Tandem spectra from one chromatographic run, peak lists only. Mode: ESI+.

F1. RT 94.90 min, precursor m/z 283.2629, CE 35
265.2075: 100
247.2008: 39
224.9597: 18
163.0806: 13
134.8251: 9
100.8855: 7
123.1368: 6
96.9514: 6
129.0279: 5
94.9788: 5
137.1452: 5
185.0572: 4
193.2048: 4
241.8062: 4
149.0019: 4
168.9877: 4
114.9054: 3
165.1018: 3
238.1717: 3
166.9741: 3
206.8745: 2
171.1884: 2
177.1556: 2
191.1630: 2
183.0315: 2
90.9290: 2
219.8096: 1
139.0761: 1

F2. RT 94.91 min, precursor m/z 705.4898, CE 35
353.3552: 100
409.4326: 96
687.6121: 48
605.5829: 26
660.5843: 19
669.7657: 11
462.9776: 11
659.2742: 11
540.8503: 10
561.2339: 10
548.4328: 8
656.2709: 8
581.8375: 7
555.5618: 6
547.5368: 6
352.3436: 6
243.0698: 5
544.4655: 5
453.1536: 5
686.8970: 5
604.3498: 5
334.9598: 5
557.1647: 4
475.4680: 4
606.4048: 4
668.5224: 4
639.7979: 3
542.8370: 3

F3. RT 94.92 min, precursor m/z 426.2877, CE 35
408.2369: 100
191.0348: 24
407.2328: 16
409.3020: 16
161.1552: 13
370.9438: 13
390.7771: 11
341.3800: 9
281.2753: 9
338.0051: 8
378.7182: 8
189.1599: 8
339.3408: 8
257.1538: 7
377.7055: 7
372.4519: 7
253.1918: 6
384.9542: 6
121.0672: 6
395.1096: 5
329.0471: 5
417.4493: 5
376.2584: 5
313.9568: 5
304.1924: 5
328.1674: 4
343.4078: 4
332.2082: 4

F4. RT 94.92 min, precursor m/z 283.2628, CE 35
265.1789: 100
225.0964: 11
185.1169: 7
149.0492: 7
120.9557: 6
191.0998: 6
199.1021: 5
135.0807: 5
108.9634: 5
150.8673: 4
95.0212: 4
226.9029: 3
241.1298: 3
242.0754: 3
152.9595: 2
97.0729: 2
181.1098: 2
92.9260: 2
114.9727: 2
163.1744: 2
167.2054: 2
168.9854: 2
183.1879: 2
137.0923: 2
254.8044: 2
101.0440: 2
207.2035: 2
219.2450: 1

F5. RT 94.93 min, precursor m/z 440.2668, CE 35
421.9808: 100
391.2022: 48
165.1699: 26
316.8996: 23
358.1257: 23
404.2798: 22
386.7293: 22
423.1645: 20
425.3291: 20
408.3618: 19
267.2318: 18
205.1136: 17
369.2359: 17
382.3701: 17
154.9938: 15
426.7679: 15
409.2585: 14
399.3056: 13
265.2424: 13
281.0793: 12
355.1951: 11
231.0064: 10
366.2444: 10
172.0484: 9
176.8396: 9
286.0981: 9
277.1774: 9
138.1218: 8

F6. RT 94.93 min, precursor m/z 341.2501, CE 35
323.2462: 100
305.2539: 7
169.1426: 5
299.7432: 5
247.2332: 5
120.8987: 5
211.0567: 5
296.9845: 3
142.9026: 3
246.1651: 3
183.2094: 3
131.0491: 2
241.2647: 2
277.1497: 2
173.1716: 2
295.2308: 2
105.0527: 2
212.9328: 2
106.9075: 1
287.9317: 1
133.1750: 1
114.9048: 1
148.9484: 1
323.9487: 1

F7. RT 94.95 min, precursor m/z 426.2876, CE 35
408.2869: 100
354.0945: 61
265.9004: 59
364.8323: 50
377.3362: 49
299.9897: 45
373.1764: 40
398.8929: 30
299.3350: 30
367.1893: 24
417.0274: 24
406.4796: 16
384.4332: 13
390.1299: 13
409.4353: 12
121.0831: 12

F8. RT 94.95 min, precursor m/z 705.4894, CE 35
409.3695: 100
353.2086: 36
687.4584: 34
375.3240: 16
592.6100: 13
588.4417: 12
645.9252: 10
392.4747: 10
564.3141: 9
606.7490: 8
604.5705: 8
545.4448: 8
669.7365: 8
473.5240: 7
535.4860: 6
547.4920: 6
688.5742: 6
607.7242: 5
651.8760: 4
444.3558: 4
385.3926: 4
622.4789: 3
354.2962: 3
281.0503: 3
335.3873: 3
529.2648: 3
475.7495: 3
667.3743: 2

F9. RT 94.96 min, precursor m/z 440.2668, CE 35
421.9946: 100
423.0719: 28
404.7240: 21
357.2006: 20
353.3528: 15
217.1513: 13
399.4377: 11
366.9688: 10
337.3956: 10
382.2560: 9
380.4583: 9
294.8987: 8
346.7021: 8
394.7837: 8
438.0343: 7
156.9027: 7
384.2480: 7
381.2818: 7
310.0677: 7
201.1097: 7
133.1524: 7
361.1035: 7
167.0607: 7
373.2215: 6
351.0762: 5
269.1822: 5
408.6819: 5
370.1149: 5

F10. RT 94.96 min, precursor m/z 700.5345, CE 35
631.4665: 100
682.4190: 87
683.2499: 82
407.4520: 60
551.1279: 43
373.3165: 40
227.1676: 40
447.3654: 31
647.5283: 31
545.4835: 29
651.7346: 22
389.3666: 21
601.5632: 20
613.6506: 19
633.5021: 18
403.3573: 17
603.7245: 17
350.7143: 16
325.1040: 15
500.8097: 15
561.4611: 13
668.5219: 12
291.0311: 12
655.7923: 12
282.0836: 12
488.5549: 12
351.3594: 11
404.4776: 11

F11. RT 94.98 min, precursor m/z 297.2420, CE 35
279.2231: 100
239.1120: 9
139.1118: 5
152.9531: 4
221.0022: 3
211.0726: 3
237.1749: 2
256.2635: 2
253.2831: 2
109.0571: 2
225.1099: 2
97.1152: 1
164.9540: 1
180.9468: 1

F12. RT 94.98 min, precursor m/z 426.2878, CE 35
408.4704: 100
407.7798: 71
395.2215: 35
409.4032: 30
286.7127: 20
379.0042: 19
359.1060: 19
339.3620: 19
304.3146: 17
390.2580: 16
224.9164: 15
365.2378: 15
385.0207: 13
227.8407: 13
398.1553: 12
378.2627: 11
366.4504: 10
229.0776: 10
281.2350: 10
369.9643: 10
404.1258: 10
270.1014: 10
185.2351: 9
397.1420: 9
351.3233: 8
388.3001: 8
391.2580: 8
332.2277: 7

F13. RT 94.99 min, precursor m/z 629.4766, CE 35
611.4783: 100
515.5157: 17
537.4630: 10
555.6078: 7
439.4880: 5
612.3737: 4
593.6818: 4
437.2873: 4
443.4272: 3
529.3466: 3
351.3576: 3
508.4282: 2
295.2968: 2
536.4061: 2
457.5119: 2
441.4023: 2
517.4349: 2
475.4838: 2
445.9977: 1
368.4242: 1
241.2707: 1
402.7125: 1
277.3488: 1
574.5590: 1
369.3817: 1
572.6369: 1
382.9774: 1
575.2913: 1

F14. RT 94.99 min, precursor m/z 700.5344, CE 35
682.5943: 100
631.6429: 66
407.3598: 43
601.5058: 34
590.0849: 30
665.2499: 29
683.5020: 29
486.0617: 27
608.5359: 22
351.3830: 21
575.5312: 20
585.9109: 20
287.2187: 17
447.1121: 17
557.4852: 15
435.0433: 15
520.9440: 15
508.4106: 14
655.6911: 14
592.8470: 13
598.8079: 13
596.4183: 13
380.3533: 12
580.7465: 12
603.6914: 12
559.3581: 12
614.5839: 12
535.4780: 12

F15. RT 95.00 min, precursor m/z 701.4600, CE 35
683.4566: 100
407.4073: 88
351.2029: 86
317.1146: 50
335.3173: 49
603.6141: 40
632.6312: 37
373.3141: 35
587.7757: 35
333.3973: 28
391.3750: 27
561.5450: 26
684.4605: 23
665.4748: 23
630.9677: 23
586.5848: 23
631.8908: 21
431.6992: 20
644.6282: 19
658.3254: 19
584.8566: 18
641.6772: 18
611.3111: 18
445.3839: 17
320.2147: 17
551.3897: 17
604.2316: 15
501.1548: 14

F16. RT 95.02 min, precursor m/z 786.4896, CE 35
668.5520: 100
768.3226: 68
750.5013: 33
627.4751: 17
725.3627: 12
645.5969: 10
628.4781: 8
505.3740: 7
609.5117: 6
545.4206: 4
707.3676: 3
302.8485: 2
670.4526: 2
769.0676: 2
637.1163: 2
582.6136: 2
680.3689: 2
533.2253: 2
646.5248: 2
613.5238: 1
525.4596: 1
483.3580: 1
724.6977: 1
598.3431: 1
743.6607: 1
610.4505: 1
650.9032: 1

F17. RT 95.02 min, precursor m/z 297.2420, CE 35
279.2130: 100
139.0656: 5
239.2642: 4
261.1753: 4
197.1147: 3
255.9479: 3
182.9506: 2
110.9567: 2
255.3111: 2
185.1671: 2
153.0519: 2

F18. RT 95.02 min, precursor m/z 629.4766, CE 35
611.5450: 100
515.4141: 15
593.5396: 9
253.1044: 7
555.7414: 5
403.7596: 4
350.9834: 4
513.9253: 4
499.7418: 4
519.7255: 4
517.4048: 3
612.1880: 3
503.7664: 3
369.3455: 3
421.4083: 3
537.6534: 2
307.2817: 2
557.7900: 2
565.4148: 2
585.2634: 2
384.3588: 2
293.3085: 2
233.1937: 2
445.3668: 2
578.3419: 2
417.9986: 2
441.2950: 2
301.1443: 2

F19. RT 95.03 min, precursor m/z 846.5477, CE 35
828.5906: 100
746.4880: 64
646.5028: 27
728.4279: 25
714.4229: 15
668.3958: 11
706.5717: 11
606.4391: 9
782.6325: 8
810.2294: 7
792.5596: 6
566.5087: 5
705.5330: 5
712.6550: 4
699.3730: 4
535.2283: 4
662.7146: 4
491.4572: 3
674.8177: 3
694.0332: 3
520.4915: 3
517.4818: 3
557.2225: 3
534.2147: 2
730.6490: 2
583.5266: 2
351.3730: 2
310.3025: 2

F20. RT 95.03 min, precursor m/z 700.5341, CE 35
683.5049: 100
682.3974: 62
407.1418: 56
631.5714: 55
587.5915: 30
681.3478: 26
317.2957: 24
618.6274: 22
335.3533: 20
642.1924: 20
613.5495: 19
351.3734: 18
391.3123: 16
530.2509: 12
545.3238: 12
603.5734: 12
651.8825: 12
600.0983: 12
561.6032: 12
650.9366: 12
663.5693: 11
612.7830: 10
579.6373: 10
385.4169: 10
409.3275: 9
333.3463: 9
654.5862: 9
557.2707: 9

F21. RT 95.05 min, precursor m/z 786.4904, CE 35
668.4442: 100
768.3506: 60
750.5353: 23
627.3940: 23
645.3486: 14
545.4867: 11
725.4902: 9
505.4780: 3
650.5025: 2
646.2272: 2
628.4211: 2
714.0776: 2
564.4133: 1
672.5020: 1
410.3668: 1
670.3084: 1
277.2666: 1
351.1848: 1

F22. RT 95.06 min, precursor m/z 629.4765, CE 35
611.4752: 100
612.2287: 15
515.5217: 9
383.4263: 7
457.3821: 6
555.4404: 5
513.3589: 5
511.7090: 4
421.3991: 4
503.6136: 4
313.2399: 3
593.6025: 3
521.6699: 3
519.3877: 3
501.5456: 3
295.2464: 2
537.4165: 2
507.2372: 2
567.5317: 2
591.3886: 2
405.6713: 2
473.2726: 2
285.2934: 2
509.6188: 2
423.4589: 2
517.4386: 2
351.3109: 2
529.8087: 2

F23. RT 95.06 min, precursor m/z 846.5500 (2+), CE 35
828.5853: 100
746.3953: 36
646.4853: 27
728.5253: 22
810.6066: 15
688.5981: 14
706.1100: 13
756.7678: 10
712.7276: 10
776.1351: 9
733.5613: 9
768.4349: 8
830.0451: 8
832.3735: 7
817.7637: 6
714.5380: 6
787.4406: 6
782.6768: 5
309.0708: 5
745.4325: 5
553.3715: 5
606.3016: 4
552.1638: 4
837.2161: 4
406.2443: 4
331.1144: 3
792.4390: 3
662.5346: 3

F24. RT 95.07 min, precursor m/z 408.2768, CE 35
390.3172: 100
391.2326: 79
367.1759: 50
286.9122: 29
179.2218: 27
265.1754: 26
341.2659: 21
318.8887: 21
355.0042: 20
349.3583: 19
135.0427: 18
270.1761: 15
222.9790: 15
285.1567: 14
358.7302: 13
118.9954: 13
116.9241: 13
330.8554: 12
268.2669: 12
228.9501: 11
146.9669: 10
323.3000: 9
237.2132: 9
342.8575: 9
191.1910: 8
372.8673: 8
325.3898: 8
393.0862: 6

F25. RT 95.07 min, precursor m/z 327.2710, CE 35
310.1682: 100
279.1560: 16
297.1382: 14
250.1732: 9
311.1602: 6
307.7657: 5
292.2839: 4
282.2990: 4
213.0848: 3
143.9981: 2
251.1205: 2
142.8371: 2
183.1239: 2
167.0014: 2
185.1071: 2
200.0699: 2
241.9808: 1
129.9456: 1
162.1805: 1
212.0406: 1
154.8714: 1
141.0034: 1
249.1049: 1
94.9324: 1

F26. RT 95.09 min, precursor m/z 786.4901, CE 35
668.4793: 100
768.4986: 64
750.6144: 25
627.5234: 14
645.4610: 10
628.5682: 9
545.5033: 6
725.0757: 5
767.8399: 4
609.5440: 4
670.5129: 3
505.3937: 3
511.3271: 2
392.4072: 2
547.7189: 2
654.7032: 2
489.5428: 2
686.4140: 2
757.7088: 2
669.1491: 1
492.6632: 1
474.2319: 1
591.4438: 1
683.8941: 1
506.3323: 1
740.1265: 1
351.2798: 1

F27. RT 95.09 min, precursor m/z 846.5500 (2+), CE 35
728.4043: 100
828.5521: 95
999.6462: 64
686.5610: 46
746.4610: 31
714.7654: 25
425.4249: 19
810.8670: 16
643.2672: 16
706.4108: 10
779.2100: 10
816.5896: 9
829.7542: 8
1607.9412: 7

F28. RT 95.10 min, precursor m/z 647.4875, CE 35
629.5970: 100
611.6880: 41
327.3765: 11
419.3741: 11
413.4361: 10
584.4073: 9
601.5112: 9
529.5424: 9
642.5366: 8
338.2882: 8
349.2396: 8
605.0539: 6
599.2662: 6
277.2088: 5
603.0010: 4
353.6718: 4
619.6820: 3
533.2881: 3
445.1426: 3
443.2043: 3
493.5892: 3
573.8345: 3
575.3956: 3
462.2445: 2
347.3302: 2
594.2778: 2

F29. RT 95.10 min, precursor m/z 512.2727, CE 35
495.3199: 100
494.3559: 90
419.3123: 44
437.5208: 18
477.5462: 15
463.2573: 15
390.8604: 15
502.8492: 14
449.0044: 13
420.5045: 13
476.4797: 13
181.0036: 9
433.3231: 8
299.0416: 8
431.3633: 8
361.9568: 8
455.8009: 8
471.4147: 8
422.4050: 8
479.4715: 7
414.4547: 7
322.1271: 6
445.5203: 6
345.3649: 6
339.1526: 5
440.2314: 5
354.0067: 4
257.3008: 4

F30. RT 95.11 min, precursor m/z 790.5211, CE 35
772.4063: 100
754.4646: 68
654.4290: 58
672.4548: 31
613.4251: 18
715.0314: 14
771.2444: 9
531.4253: 8
773.3731: 7
753.3135: 6
736.5917: 6
628.5559: 6
605.5661: 5
541.0919: 5
631.5486: 5
599.3960: 4
630.7975: 4
705.1498: 4
465.3453: 4
632.4697: 3
691.7530: 3
751.9756: 3
491.5126: 3
595.3069: 3
649.4866: 3
677.3716: 3
548.2457: 2
650.4182: 2

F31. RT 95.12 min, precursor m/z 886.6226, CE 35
868.5313: 100
840.2593: 71
698.6769: 71
301.3082: 63
867.7375: 60
812.8151: 58
554.9548: 53
692.5139: 49
850.2259: 40
381.0090: 38
608.7228: 38
850.8437: 30
707.2667: 30
824.7623: 24
493.9089: 23
384.7221: 22
643.3879: 21
780.3073: 21
576.4013: 18
826.2146: 17
557.0214: 15
827.3397: 15

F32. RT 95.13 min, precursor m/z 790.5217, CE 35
772.3865: 100
754.5179: 50
654.5102: 46
672.3679: 29
671.7292: 14
613.6675: 9
613.0637: 7
605.3546: 6
531.6863: 6
631.5322: 5
649.6608: 5
645.7217: 5
773.3227: 4
265.0506: 3
736.3926: 3
312.7447: 3
628.8539: 3
606.3809: 2
250.9802: 2
744.3675: 2
599.2442: 2
755.4918: 2
563.6483: 2
729.9476: 2
639.1560: 2
696.3647: 2
309.2763: 2
546.7141: 2

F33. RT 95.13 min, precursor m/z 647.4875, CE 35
629.4579: 100
611.6999: 21
601.3913: 6
630.1232: 6
381.4019: 5
487.3010: 5
491.3168: 5
353.3531: 5
515.1945: 5
403.2979: 3
573.5882: 3
517.5941: 3
513.1626: 3
457.2820: 3
556.0114: 3
514.1711: 3
580.3931: 2
202.1368: 2
533.1140: 2
235.1837: 2
355.2323: 2
519.5400: 2
587.4822: 2
445.6646: 2
367.3104: 2
529.4338: 2
405.2847: 2
423.1772: 2

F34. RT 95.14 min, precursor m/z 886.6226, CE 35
869.3550: 100
851.6042: 34
479.0985: 19
714.8644: 19
641.2272: 17
743.0814: 17
744.0708: 15
761.5989: 15
561.7302: 14
870.2941: 11
828.5365: 10
700.4431: 9
630.3326: 9
631.5213: 9
605.0511: 8
519.2878: 8
331.3987: 8
816.2770: 7
345.0377: 7
806.0848: 7
455.5377: 6
625.6779: 6
823.3246: 5
232.1437: 5
522.4924: 5
632.5938: 4
577.3853: 4
566.9649: 4

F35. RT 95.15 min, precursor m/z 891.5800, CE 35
703.5716: 100
579.5208: 83
561.5607: 42
873.8313: 26
791.6069: 22
733.7797: 11
353.1437: 7
335.0051: 5
719.5639: 5
817.3408: 5
439.3895: 5
817.9562: 5
353.9202: 4
704.4933: 4
832.1452: 4
589.5919: 3
792.4647: 3
562.6702: 3
721.6868: 3
807.6984: 3
751.8576: 2
580.5452: 2
874.5367: 2
658.9429: 2
350.0953: 2
563.4316: 2
578.1823: 2
773.5001: 2

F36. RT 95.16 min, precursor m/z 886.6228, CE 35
824.2596: 100
577.5925: 67
848.1356: 64
827.5076: 56
576.9858: 49
469.5533: 41
575.1185: 35
507.1587: 31
557.6940: 31
802.0722: 30
715.4227: 28
572.3895: 27
755.8284: 26
813.5172: 26
814.5652: 16
869.3101: 16
840.2991: 16
734.3010: 14
627.7758: 13
868.6679: 12
837.6872: 12
684.5201: 11
835.8818: 9

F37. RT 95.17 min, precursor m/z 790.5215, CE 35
772.3902: 100
654.4392: 54
754.3420: 46
672.1312: 16
631.6204: 12
613.1052: 6
531.4623: 6
773.3795: 6
771.2984: 4
613.8006: 3
367.3158: 3
632.8764: 3
736.6226: 3
516.7148: 3
752.8493: 2
599.3439: 2
656.6810: 2
497.1892: 2
726.2960: 2
605.5789: 2
687.5198: 2
728.2899: 1
525.3340: 1
418.0350: 1
655.5411: 1
563.5100: 1
336.1168: 1

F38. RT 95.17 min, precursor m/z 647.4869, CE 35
629.5844: 100
611.6459: 18
445.2300: 6
270.8082: 5
447.3808: 4
583.8080: 4
515.4352: 3
293.3102: 3
359.4402: 3
580.4659: 3
439.5362: 3
606.1356: 3
507.6036: 3
491.3946: 3
336.0778: 3
619.5782: 2
610.9878: 2
489.4792: 2
342.9545: 2
547.5461: 2
467.2241: 2
335.3304: 2
369.3459: 2
620.1866: 2
602.5590: 2
533.3325: 2
573.7401: 2
503.6022: 1

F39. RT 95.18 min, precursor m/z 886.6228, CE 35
869.2316: 100
559.5295: 48
789.8405: 46
869.8612: 38
831.1406: 34
699.9351: 32
715.2477: 21
851.6879: 21
461.1729: 19
716.0341: 19
588.5872: 16
543.4878: 16
774.5200: 15
735.9350: 15
719.1621: 15
627.3154: 14
499.1693: 14
725.3575: 13
428.0756: 12
561.6018: 12
747.6302: 12
446.5149: 12
675.3550: 11
557.4891: 11
679.4633: 9
828.4206: 8
673.8332: 7
727.2014: 7

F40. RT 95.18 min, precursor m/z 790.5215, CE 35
755.4279: 100
773.4229: 75
655.4062: 56
672.9483: 22
772.1140: 20
772.8218: 20
631.6188: 20
737.1929: 19
774.1563: 18
632.6287: 18
658.2264: 18
754.5929: 16
654.3087: 14
686.1528: 11
672.2677: 11
716.2243: 10
479.8502: 9
589.2645: 7
749.4200: 5
613.5031: 5
614.6368: 4
396.8396: 4
484.0225: 4
599.8942: 3

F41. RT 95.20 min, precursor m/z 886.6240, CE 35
833.0847: 100
561.3652: 99
703.6871: 83
840.5495: 77
801.5810: 76
868.6003: 73
848.1320: 65
524.0285: 65
683.7329: 54
827.4501: 46
826.6444: 40
687.7616: 40
713.9344: 39
752.2333: 37
588.3735: 33
842.6400: 31
298.0569: 31
797.4606: 29
491.1681: 25
815.2438: 20
626.3051: 20
496.2281: 20
783.3535: 20
620.4597: 20
646.3669: 19
574.2516: 18
717.4471: 18
857.4766: 17

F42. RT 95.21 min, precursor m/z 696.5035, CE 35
665.2452: 100
664.5573: 63
678.8614: 63
543.5799: 48
274.3087: 35
372.8829: 29
660.2969: 24
491.6704: 20
335.3137: 20
678.0923: 19
547.7590: 17
420.4937: 15
549.6206: 15
552.5548: 14
637.7316: 14
627.6053: 12
539.2674: 11
485.3640: 10
562.1551: 10
531.7416: 10
668.7282: 10
369.3577: 9
463.3686: 9
468.3616: 9
522.4265: 8
579.1884: 8
311.3710: 8
489.0997: 8

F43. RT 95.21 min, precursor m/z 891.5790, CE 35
579.5298: 100
703.6312: 98
561.4611: 76
791.5298: 40
773.8068: 33
873.5535: 25
603.5425: 22
733.6937: 16
433.0757: 11
336.2703: 8
369.2121: 8
649.4044: 7
594.6761: 5
563.4445: 5
764.9589: 4
455.8593: 4
560.7565: 4
771.6229: 3
874.7925: 2
768.7421: 2

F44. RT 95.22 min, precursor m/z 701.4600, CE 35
603.6356: 100
682.6551: 93
631.6472: 79
407.1346: 73
587.6580: 66
373.3211: 57
683.5245: 45
351.1508: 36
601.6290: 35
433.2993: 34
317.2392: 32
389.1196: 31
423.2841: 29
684.6506: 27
391.3263: 27
567.2259: 20
619.4588: 20
657.8642: 19
279.0387: 18
319.3295: 18
632.4451: 17
572.6098: 15
503.0825: 15
409.4495: 15
652.4752: 13
613.4089: 12
589.5217: 12
645.4229: 11

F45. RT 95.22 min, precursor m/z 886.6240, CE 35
869.0784: 100
659.6718: 55
870.0596: 55
535.6526: 48
627.4948: 36
709.3281: 35
685.8186: 35
622.3356: 31
631.1232: 27
617.5638: 27
699.6205: 27
843.7098: 26
497.2577: 26
700.5791: 23
851.0549: 22
680.1979: 21
484.2148: 20
745.8829: 20
759.6011: 19
559.2625: 19
689.4520: 18
341.3983: 18
713.7398: 18
577.4728: 17
562.8415: 14
549.2982: 14
702.3010: 14
764.1857: 13

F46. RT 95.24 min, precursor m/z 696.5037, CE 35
665.5406: 100
543.5977: 66
664.3900: 49
643.3991: 37
678.0806: 32
536.0673: 16
445.2062: 15
608.3837: 15
561.5262: 13
615.4220: 12
590.3384: 12
568.4697: 10
311.0532: 10
552.7236: 10
363.4446: 9
614.4255: 8
620.3500: 8
531.7542: 6
503.5822: 6
545.2374: 6
679.5822: 6
669.4451: 6
692.4050: 6
641.8876: 5
538.7784: 5
609.8852: 4
387.4699: 4
661.2832: 4

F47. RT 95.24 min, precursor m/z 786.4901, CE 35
669.5923: 100
769.5765: 32
668.4162: 31
751.4515: 20
768.6537: 19
646.1630: 14
627.5751: 7
655.4783: 7
506.7006: 6
546.4059: 6
645.4365: 6
628.3489: 5
750.4468: 4
708.5712: 4
279.0786: 4
379.4423: 4
733.6445: 3
609.9604: 3
610.6266: 3
646.8939: 2
671.7501: 2
277.3171: 2
625.7200: 2
743.5372: 2
545.4524: 2
531.5298: 1
278.3188: 1
579.5293: 1

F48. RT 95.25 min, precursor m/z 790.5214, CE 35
773.4687: 100
755.3404: 64
655.5297: 57
673.3580: 37
772.7584: 29
754.5406: 23
654.5596: 18
632.3662: 16
737.3190: 14
614.4100: 14
672.3215: 8
774.4493: 8
657.3571: 6
599.0580: 5
650.4679: 4
606.7349: 4
532.2355: 4
447.2897: 3
776.2145: 3
747.8250: 3
539.7676: 3
488.3807: 3
609.6949: 3
579.5926: 2
507.4557: 2
600.2370: 2
382.1384: 2
658.0731: 2

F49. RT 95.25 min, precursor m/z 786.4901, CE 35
770.4355: 100
670.5115: 74
669.4239: 64
752.3929: 56
769.6036: 49
751.6398: 36
629.5117: 27
694.4367: 22
668.7810: 20
771.3085: 17
628.3011: 15
540.5760: 14
654.5687: 13
709.4554: 12
632.4478: 12
611.5649: 12
506.8491: 10
671.9974: 8
574.6603: 8
603.3897: 8
712.5289: 8
667.7852: 8
655.6840: 7
414.7007: 7
637.5442: 7
727.0554: 6
531.3844: 6
630.9282: 6

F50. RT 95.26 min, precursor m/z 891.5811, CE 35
703.6575: 100
579.5600: 92
561.4530: 70
873.6279: 52
733.5190: 25
791.5913: 18
704.6360: 15
335.2308: 12
855.5432: 10
765.5367: 8
801.7855: 6
853.5706: 6
580.3171: 6
772.6372: 5
545.3103: 5
751.5601: 5
774.1397: 5
479.7059: 4
667.4628: 4
683.3310: 4
564.3941: 4
641.7305: 4
719.7952: 4
779.4017: 4
732.5485: 4
533.6072: 3
673.3771: 3
559.5655: 3

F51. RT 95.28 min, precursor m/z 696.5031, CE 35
665.5892: 100
678.4741: 54
664.3785: 45
661.2553: 27
643.6038: 21
534.2501: 16
351.1725: 16
610.5145: 14
661.8987: 13
554.9015: 13
636.4709: 12
651.6705: 12
578.4374: 12
545.6274: 11
492.5544: 11
479.2478: 10
431.8056: 10
592.4351: 10
577.2358: 9
666.7664: 9
655.0403: 9
626.9183: 9
392.3675: 8
407.3134: 8
527.2900: 8
529.2687: 7
543.3798: 7
536.9888: 7

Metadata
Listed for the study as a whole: food metagenome, blank sample
MS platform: LTQ-FT (Thermo Fisher Scientific)
Sample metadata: food: Tofu; organism: food metagenome
Title: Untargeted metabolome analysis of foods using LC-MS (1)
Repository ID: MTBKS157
